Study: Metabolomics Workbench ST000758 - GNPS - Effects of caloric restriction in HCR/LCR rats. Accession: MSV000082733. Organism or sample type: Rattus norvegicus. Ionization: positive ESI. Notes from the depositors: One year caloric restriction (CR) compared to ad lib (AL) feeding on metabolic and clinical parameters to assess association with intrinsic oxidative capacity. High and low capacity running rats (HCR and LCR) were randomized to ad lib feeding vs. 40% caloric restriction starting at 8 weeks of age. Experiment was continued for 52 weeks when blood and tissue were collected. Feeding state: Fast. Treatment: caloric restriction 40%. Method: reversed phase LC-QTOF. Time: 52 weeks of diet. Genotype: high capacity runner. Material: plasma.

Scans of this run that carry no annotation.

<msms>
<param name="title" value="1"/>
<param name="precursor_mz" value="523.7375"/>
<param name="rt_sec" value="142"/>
<moz>86.0976 104.1084 125.0004 184.0739 258.1089 341.3068 447.2861 506.3608</moz>
<height>43 207 58 1000 34 61 23 442</height>
</msms>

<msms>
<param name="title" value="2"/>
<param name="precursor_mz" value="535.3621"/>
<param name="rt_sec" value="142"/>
<moz>104.1079 125.0008 184.0743 195.0572 240.0981 341.3026 447.2884 487.2809 490.3203 505.8246 506.3601 524.3669 526.3405 535.3563</moz>
<height>122 30 194 26 41 97 55 291 81 36 336 802 27 1000</height>
</msms>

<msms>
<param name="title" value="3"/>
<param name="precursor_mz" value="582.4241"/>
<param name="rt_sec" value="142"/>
<moz>104.1081 184.0738 506.3613 524.3713 582.4201</moz>
<height>25 106 52 1000 102</height>
</msms>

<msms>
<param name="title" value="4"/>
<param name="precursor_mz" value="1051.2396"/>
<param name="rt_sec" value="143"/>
<moz>104.1087 184.0739 506.3584 507.3553 524.3715 525.3734 526.3765 527.3804 530.3719 539.3815 1047.3530 1047.7288 1048.7334 1051.2239</moz>
<height>62 187 73 87 907 1000 863 469 74 84 85 613 444 185</height>
</msms>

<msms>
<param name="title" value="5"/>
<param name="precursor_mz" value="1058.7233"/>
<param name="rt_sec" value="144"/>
<moz>104.1075 524.3691 525.3788 538.3843 546.3523 1047.7329 1048.7401 1055.3071 1058.7185</moz>
<height>6 77 7 9 33 265 25 11 1000</height>
</msms>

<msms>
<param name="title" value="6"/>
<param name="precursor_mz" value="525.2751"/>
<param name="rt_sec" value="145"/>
<moz>86.0983 104.1082 105.1114 125.0007 166.0627 184.0738 185.0767 258.1110 259.1137 341.3050 342.3096 448.2900 507.3645 523.6935</moz>
<height>68 309 129 105 35 891 491 60 28 43 148 65 1000 125</height>
</msms>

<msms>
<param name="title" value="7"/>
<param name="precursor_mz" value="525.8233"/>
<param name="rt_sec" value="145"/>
<moz>60.0835 86.0979 87.1011 104.1082 105.1111 125.0003 166.0625 184.0739 185.0768 258.1111 342.3088 448.2899 507.3641 523.6891</moz>
<height>20 66 21 272 84 104 29 1000 338 28 75 35 556 60</height>
</msms>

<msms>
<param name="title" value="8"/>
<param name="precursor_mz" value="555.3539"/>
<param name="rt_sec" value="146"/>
<moz>104.1065 184.0729 299.1149 312.1194 321.0378 377.0915 378.0938 434.1484 520.3386 522.3485 523.3613 538.1904 538.3487 555.3494</moz>
<height>97 426 84 174 115 100 267 150 174 129 157 351 989 1000</height>
</msms>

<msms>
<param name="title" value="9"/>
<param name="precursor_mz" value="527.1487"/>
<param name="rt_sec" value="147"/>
<moz>86.0991 104.1081 105.1116 106.1135 125.0009 184.0744 185.0763 186.0789 187.0831 342.3043 344.3187 508.3680 509.3674 524.3762</moz>
<height>56 325 166 53 73 1000 513 637 173 56 57 120 678 207</height>
</msms>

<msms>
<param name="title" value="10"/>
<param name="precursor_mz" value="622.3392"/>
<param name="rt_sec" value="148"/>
<moz>86.0980 104.1081 162.9475 184.0733 447.2176 459.2170 477.2267 503.2468 506.2914 510.7745 524.3704 562.3160 563.2644 622.3389</moz>
<height>8 57 11 340 31 40 18 35 93 13 13 130 10 1000</height>
</msms>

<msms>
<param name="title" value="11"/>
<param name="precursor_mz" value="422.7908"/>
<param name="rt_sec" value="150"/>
<moz>104.1104 112.9895 162.9482 184.0753 192.9540 240.1003 280.7731 296.0649 321.2047 321.2353 323.2255 339.2188 341.2363 422.7914</moz>
<height>93 94 73 264 48 152 64 66 192 41 340 113 71 1000</height>
</msms>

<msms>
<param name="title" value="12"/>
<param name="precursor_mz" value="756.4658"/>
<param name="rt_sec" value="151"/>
<moz>184.0743 464.2499 488.2775 488.2974 511.2701 524.3702 530.3770 546.3729 562.3496 563.3173 697.3602 698.4252 738.4678 738.5273</moz>
<height>791 47 81 48 82 145 67 68 69 86 51 77 1000 59</height>
</msms>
